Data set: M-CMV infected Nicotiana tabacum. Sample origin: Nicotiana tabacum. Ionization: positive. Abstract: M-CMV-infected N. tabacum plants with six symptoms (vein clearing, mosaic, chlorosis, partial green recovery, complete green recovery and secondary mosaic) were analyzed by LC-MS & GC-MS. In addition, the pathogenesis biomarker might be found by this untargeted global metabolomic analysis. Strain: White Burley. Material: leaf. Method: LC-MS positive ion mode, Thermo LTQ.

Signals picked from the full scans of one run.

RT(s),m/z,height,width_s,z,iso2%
46,98.1,1.8e5,2,1,-
47,286.1,6.4e5,3,1,3
47,118.1,1.3e5,2,-,-
48,131.1,2.5e5,2,-,-
48,225.0,6.1e4,2,-,-
48,210.1,1.8e6,2,1,2
48,274.2,7.7e4,2,1,-
49,242.1,1.6e5,8,-,-
49,175.2,3.0e5,2,1,-
49,174.2,1.1e5,2,-,-
49,360.1,1.2e6,2,1,3
49,702.0,9.9e4,1,1,11
50,255.1,4.8e5,2,1,2
50,335.1,3.4e5,2,1,3
50,676.9,9.0e4,2,-,-
50,144.1,1.5e5,2,-,-
50,179.1,7.8e4,2,-,-
50,150.1,9.5e4,2,-,-
51,102.0,5.3e5,2,1,-
51,84.0,4.0e5,2,1,-
52,272.2,8.8e4,2,1,-
52,172.1,1.9e5,3,1,-
52,330.1,1.1e5,2,1,6
53,267.2,6.0e4,2,1,-
53,256.1,5.9e4,2,-,-
53,152.0,1.2e6,2,1,-
53,134.9,3.3e5,3,-,-
53,321.9,1.6e5,3,1,5
53,161.1,9.4e4,2,-,-
54,244.3,5.2e4,2,-,-
54,136.0,4.9e6,2,1,-
54,368.9,5.2e4,2,1,-
55,330.1,8.2e4,2,-,-
56,163.1,1.7e5,10,-,-
56,146.1,4.0e5,2,1,-
57,244.1,3.0e5,2,1,-
57,487.1,6.4e4,1,1,-
57,118.0,1.2e6,2,1,1
58,515.4,6.3e4,2,1,6
58,130.1,1.0e5,2,-,-
58,220.2,6.7e4,2,1,-
60,256.1,2.7e5,2,1,4
60,242.1,9.0e4,2,1,-
61,219.2,6.2e4,4,-,-
61,279.1,1.6e5,21,-,-
62,132.1,1.9e5,2,-,-
62,192.2,8.3e4,2,1,13
62,168.0,2.4e5,2,-,-
64,149.1,1.3e6,2,1,-
65,170.0,4.7e6,2,1,1
65,338.9,2.2e5,2,1,-
65,240.2,5.4e5,2,1,-
66,102.1,1.9e5,2,-,-
67,153.0,1.8e7,2,1,5
67,304.9,3.0e5,1,1,8
67,304.2,1.1e5,2,-,-
68,150.1,2.5e5,2,1,-
68,124.1,5.3e4,2,-,-
69,240.2,4.9e5,2,1,3
69,179.1,3.2e5,2,1,-
69,356.1,5.5e4,2,1,-
70,163.1,5.5e7,2,1,1
70,324.8,8.2e5,2,1,1
70,324.0,2.1e5,2,-,-
70,360.9,1.1e5,2,-,-
70,195.2,8.4e4,2,1,-
70,323.6,5.7e4,6,-,-
73,93.0,2.9e5,4,1,-
75,159.1,1.3e5,14,-,-
76,210.0,1.8e6,5,1,2
76,438.0,1.8e5,5,-,-
76,193.0,1.4e5,5,-,-
76,515.4,1.4e5,2,1,7
76,172.1,6.6e4,3,1,-
76,215.0,5.4e4,5,-,-
77,202.2,6.0e5,2,1,-
77,222.0,2.2e5,3,-,-
78,179.0,7.1e5,2,1,-
78,357.3,2.8e5,2,1,3
79,161.1,6.5e6,2,1,-
79,332.2,2.7e5,2,1,4
79,124.0,3.3e5,2,1,-
79,256.1,1.1e5,2,1,-
80,130.1,8.4e4,2,-,-
81,186.1,4.9e6,2,1,2
81,138.0,2.0e6,2,1,1
81,371.1,4.7e5,2,1,5
81,323.0,8.5e4,2,-,-
82,370.5,1.2e5,2,-,-
82,182.1,5.1e5,2,1,-
82,367.1,7.1e4,2,1,13
83,190.1,8.9e4,2,1,-
83,245.0,6.7e5,2,1,4
83,488.9,1.7e5,1,1,7
83,210.0,1.1e5,6,-,-
85,256.1,2.2e5,2,1,4
85,136.0,1.1e5,2,-,-
86,168.0,6.0e4,2,-,-
87,205.0,1.6e5,3,1,-
87,188.1,6.2e4,2,-,-
88,132.1,1.2e6,2,1,1
88,123.1,8.8e4,2,-,-
88,176.1,7.8e4,2,-,-
88,307.0,6.8e4,2,1,-
89,166.1,6.4e4,2,-,-
89,96.1,9.2e4,5,-,-
91,135.0,2.2e7,2,1,1
91,269.0,6.7e5,2,1,2
91,268.4,2.4e5,2,-,-
91,413.0,7.5e4,2,1,-
91,590.3,6.2e4,1,-,-
91,208.0,6.1e4,2,-,-
91,89.1,5.5e4,2,-,-
91,157.0,5.4e4,2,-,-
91,266.0,9.1e4,2,-,-
92,132.1,1.4e6,2,1,-
92,348.1,2.2e5,2,1,2
93,284.1,4.0e5,2,1,-
93,168.1,1.2e5,2,-,-
93,126.1,7.1e4,2,-,-
97,237.8,4.3e5,1,1,-
97,474.5,1.9e5,2,1,5
98,169.1,2.0e5,2,1,-
101,88.0,6.8e6,2,1,-
101,161.0,7.7e4,3,-,-
101,270.1,7.0e4,2,-,-
101,320.0,5.8e4,2,1,-
101,95.6,5.4e4,4,-,-
101,340.2,5.3e4,2,1,-
102,328.2,6.7e4,2,1,-
103,168.0,8.5e4,2,-,-
104,96.1,1.5e5,6,-,-
104,443.3,6.1e4,1,-,-
106,287.1,5.3e4,3,-,-
106,270.1,2.4e5,2,1,-
106,282.2,1.7e5,3,1,-
106,275.2,5.3e4,2,1,-
108,159.1,7.6e4,2,-,-
109,220.1,8.0e5,2,1,6
109,439.1,1.2e5,1,1,18
109,461.1,5.9e4,1,1,18
109,242.1,5.6e4,3,-,-
111,185.1,6.7e4,2,-,-
113,243.4,1.5e5,2,-,-
113,302.3,5.2e4,2,-,-
113,174.1,5.5e6,2,1,1
113,347.1,2.3e5,2,1,3
113,173.2,2.8e6,2,-,-
113,172.2,1.8e6,2,-,-
113,171.2,5.4e5,2,-,-
113,346.1,1.9e5,1,-,-
113,345.1,1.8e5,2,-,-
113,195.2,5.8e4,3,-,-
115,166.1,3.6e6,2,1,1
115,331.0,1.3e5,1,-,-
115,188.0,5.8e4,2,-,-
117,122.0,6.1e6,2,1,-
117,243.0,9.1e4,2,1,-
117,400.0,6.9e4,3,1,5
117,195.1,5.9e4,4,-,-
121,184.1,6.1e4,2,-,-
121,348.1,6.9e4,2,1,-
122,212.1,6.1e4,2,-,-
123,316.3,2.2e5,2,1,-
124,96.2,2.0e5,4,-,-
125,95.6,8.3e4,6,-,-
125,265.2,5.9e4,2,1,-
126,220.2,5.0e5,2,1,2
126,242.2,7.6e4,2,1,-
126,461.1,7.2e4,2,1,9
127,250.2,1.6e5,2,1,-
128,448.3,2.4e5,2,1,4
129,252.0,1.0e5,2,1,-
131,96.0,1.4e5,4,-,-
131,319.3,2.4e5,2,1,-
131,173.1,7.7e4,2,-,-
132,300.4,1.3e5,2,-,-
132,599.5,6.7e4,2,1,7
133,161.1,2.6e5,2,1,-
133,95.6,7.6e4,4,-,-
134,210.1,8.0e6,2,1,2
134,419.2,1.4e6,2,1,5
134,232.2,8.1e4,2,1,-
134,487.9,6.7e4,3,1,-
135,209.2,1.1e6,2,-,-
135,418.4,3.5e5,2,-,-
135,579.1,1.0e5,3,1,8
135,387.1,8.3e4,2,-,-
135,208.3,7.9e4,3,-,-
135,392.3,5.5e4,2,1,-
136,205.2,3.7e5,2,1,-
137,316.4,4.6e5,2,1,2
137,298.1,5.6e4,2,1,-
138,295.2,7.0e4,2,-,-
138,442.2,5.8e4,2,1,-
139,256.1,7.4e4,2,1,-
139,130.1,1.8e6,2,1,-
140,300.4,1.6e5,2,-,-
140,545.1,1.7e5,2,1,-
141,95.6,1.1e5,3,-,-
141,96.1,2.5e5,14,-,-
141,387.0,2.2e5,2,1,4
141,231.2,7.1e4,2,-,-
141,392.3,6.6e4,2,1,9
142,342.1,5.4e4,2,1,-
142,318.2,9.5e4,2,1,5
143,138.0,6.7e4,2,-,-
144,295.2,6.0e4,4,-,-
144,190.1,5.3e4,2,-,-
151,295.0,5.2e4,2,-,-
152,114.0,3.1e5,2,1,-
152,300.1,6.2e4,2,-,-
154,181.1,7.9e4,3,-,-
157,198.1,1.9e5,2,-,-
157,199.0,5.5e4,24,-,-
157,197.1,6.9e5,2,-,-
157,195.9,1.0e5,24,-,-
158,404.0,2.6e5,2,1,-
158,409.2,8.9e4,2,1,-
158,291.1,8.4e4,2,-,-
158,169.1,2.9e6,2,-,-
158,170.1,7.6e5,2,1,2
158,191.1,2.8e5,2,-,-
158,187.1,1.6e5,3,1,-
158,359.1,1.5e5,2,-,-
158,360.1,9.1e4,2,1,-
158,192.1,7.4e4,2,1,-
158,284.1,5.4e4,2,-,-
158,358.3,5.2e4,2,-,-
159,168.2,3.7e5,2,-,-
159,190.2,5.8e4,2,-,-
159,329.3,8.5e4,2,1,9
159,324.2,7.5e4,2,1,-
160,96.1,2.4e5,6,-,-
160,439.3,7.3e4,2,1,-
160,185.1,9.4e6,2,1,-
160,369.0,2.8e6,2,1,3
160,207.1,8.4e5,2,1,-
160,391.0,8.3e5,2,1,4
160,201.9,6.1e5,2,1,-
160,623.1,1.3e5,2,1,10
160,606.2,9.8e4,1,1,-
160,367.4,6.0e4,2,-,-
160,184.2,5.2e5,2,-,-
160,368.0,4.1e5,2,-,-
160,390.2,1.8e5,2,-,-
160,206.2,7.8e4,2,-,-
160,333.3,5.4e4,3,-,-
161,201.3,9.7e4,2,-,-
162,357.4,6.6e4,2,-,-
162,347.4,6.4e4,2,1,9
164,344.2,6.6e4,2,1,-
166,200.1,2.6e7,2,1,-
166,202.1,8.2e6,2,1,-
166,398.9,6.7e5,2,1,-
166,400.9,4.4e5,2,1,16
166,222.0,1.5e5,2,1,-
166,398.2,1.4e5,2,-,-
166,272.9,9.5e4,2,1,-
166,331.2,8.7e4,2,1,13
166,224.1,8.1e4,2,-,-
167,477.8,1.0e5,2,1,-
167,406.3,6.7e4,4,1,13
167,852.0,6.0e4,2,1,-
168,430.4,7.4e4,2,1,-
170,96.1,2.2e5,8,-,-
170,169.1,1.5e5,4,1,-
170,411.4,5.5e4,2,1,14
170,312.2,8.7e4,2,-,-
170,370.2,7.5e4,2,1,13
170,266.0,6.7e4,2,1,-
171,257.2,6.4e4,2,1,-
171,252.1,6.0e4,2,-,-
171,420.2,1.5e5,2,1,5
171,425.3,5.5e4,3,1,-
172,188.1,6.4e4,2,1,-
173,288.2,2.5e5,2,1,-
173,293.1,7.2e4,2,1,-
174,204.1,1.0e5,2,-,-
174,388.3,5.6e4,2,1,-
174,312.2,9.6e4,2,1,-
174,700.2,8.0e4,2,1,-
174,705.5,5.4e4,2,1,8
175,217.2,6.4e4,2,-,-
176,102.1,1.5e5,129,-,-
177,365.2,7.9e4,2,1,-
178,377.3,2.6e5,2,1,4
178,399.3,6.4e4,2,-,-
178,214.2,5.8e4,2,-,-
178,490.7,7.8e4,2,1,-
179,244.1,7.4e6,2,1,-
179,246.0,7.1e6,2,1,1
179,488.9,2.4e5,2,1,-
179,486.8,1.3e5,2,-,-
179,266.1,9.9e4,2,1,-
179,268.1,8.8e4,2,1,-
179,488.3,7.7e4,2,-,-
179,523.9,7.6e4,2,1,-
179,431.4,7.3e4,2,1,-
179,521.8,7.1e4,2,1,-
180,374.3,1.3e5,2,1,12
180,96.1,3.0e5,12,-,-
180,369.1,5.4e4,2,-,-
180,280.1,7.6e4,13,1,-
181,95.5,6.6e4,5,-,-
182,197.1,3.5e5,2,-,-
182,198.1,1.1e5,3,-,-
182,219.1,5.6e4,2,-,-
182,196.1,4.5e5,2,-,-
182,432.3,1.9e5,2,1,7
182,218.1,6.7e4,2,-,-
183,195.3,9.0e4,3,-,-
183,406.2,1.8e5,2,1,6
183,411.4,8.8e4,2,1,23
184,182.1,6.9e4,3,-,-
185,370.1,5.8e4,2,-,-
186,401.0,6.8e4,6,1,-
186,201.1,6.6e4,2,-,-
187,218.1,5.6e4,2,-,-
188,423.3,9.9e4,2,1,-
189,537.1,1.8e5,2,1,9
191,193.1,8.5e4,2,-,-
191,400.2,7.8e4,2,-,-
192,554.1,5.7e4,2,1,7
193,139.1,6.3e4,2,-,-
193,234.1,8.2e6,2,1,1
193,217.2,1.4e6,2,1,2
193,455.1,5.2e5,2,1,5
193,239.1,4.1e5,2,1,-
193,704.2,7.2e4,2,1,17
193,454.4,6.8e4,2,-,-
195,188.1,1.9e5,2,1,11
195,210.2,6.5e4,2,1,-
195,96.1,2.5e5,2,-,-
196,266.1,5.3e5,2,1,-
196,271.2,1.2e5,2,1,-
196,172.1,7.4e4,3,-,-
197,240.1,5.8e4,2,-,-
200,321.1,1.7e5,2,1,6
200,343.3,6.2e4,2,1,-
201,688.3,6.7e4,2,1,7
201,95.6,1.2e5,12,-,-
201,704.1,7.5e4,2,1,11
204,321.1,8.9e4,2,1,-
207,151.1,9.5e5,2,1,-
207,150.1,7.3e4,3,-,-
208,197.1,2.0e5,2,-,-
208,192.1,1.2e5,2,1,-
209,96.1,2.8e5,13,-,-
211,389.4,5.7e5,2,-,-
211,390.4,3.3e5,3,1,6
211,569.7,5.4e4,2,1,8
211,326.2,5.3e4,4,1,-
212,218.3,4.3e5,2,1,-
214,315.2,6.7e4,2,1,-
215,166.2,5.4e4,2,-,-
215,199.1,5.1e6,2,1,2
215,448.3,6.6e4,2,1,-
215,379.0,6.5e4,2,-,-
216,181.1,5.4e6,2,-,-
216,182.2,1.6e6,2,1,-
216,204.1,1.1e6,2,1,-
216,383.0,4.0e5,2,-,-
216,384.0,2.3e5,2,1,5
216,447.1,6.8e4,2,-,-
216,219.1,5.8e4,3,-,-
216,198.0,1.6e7,2,-,-
216,203.1,4.3e6,2,-,-
216,180.2,1.7e6,2,-,-
216,135.1,5.9e5,4,-,-
216,179.2,2.7e5,2,-,-
216,136.1,1.7e5,4,1,-
216,233.1,1.0e5,2,-,-
216,446.2,8.3e4,3,-,-
216,381.9,7.7e4,1,-,-
216,415.2,6.3e4,2,-,-
216,420.3,5.6e4,2,1,17
216,337.1,5.5e4,2,-,-
216,220.1,5.1e4,2,-,-
217,202.1,2.8e5,3,-,-
217,151.1,1.8e5,5,-,-
217,262.3,1.5e5,2,1,8
217,134.1,6.5e4,5,-,-
218,841.4,9.6e4,2,1,14
218,700.2,6.2e4,2,1,11
219,96.7,1.3e6,164,1,-
219,322.2,9.7e4,2,1,-
219,164.1,5.4e4,73,-,-
221,519.2,6.6e4,2,1,8
222,823.4,7.9e4,2,1,16
223,95.7,1.8e5,6,-,-
225,522.4,2.2e5,2,-,-
225,371.0,2.1e5,2,1,5
225,523.4,1.7e5,2,1,14
225,393.4,1.2e5,2,1,-
226,304.1,8.6e4,60,-,-
226,839.3,1.9e5,2,1,12
228,280.1,1.2e5,5,-,-
229,321.3,5.5e4,2,1,-
229,151.1,1.8e5,2,-,-
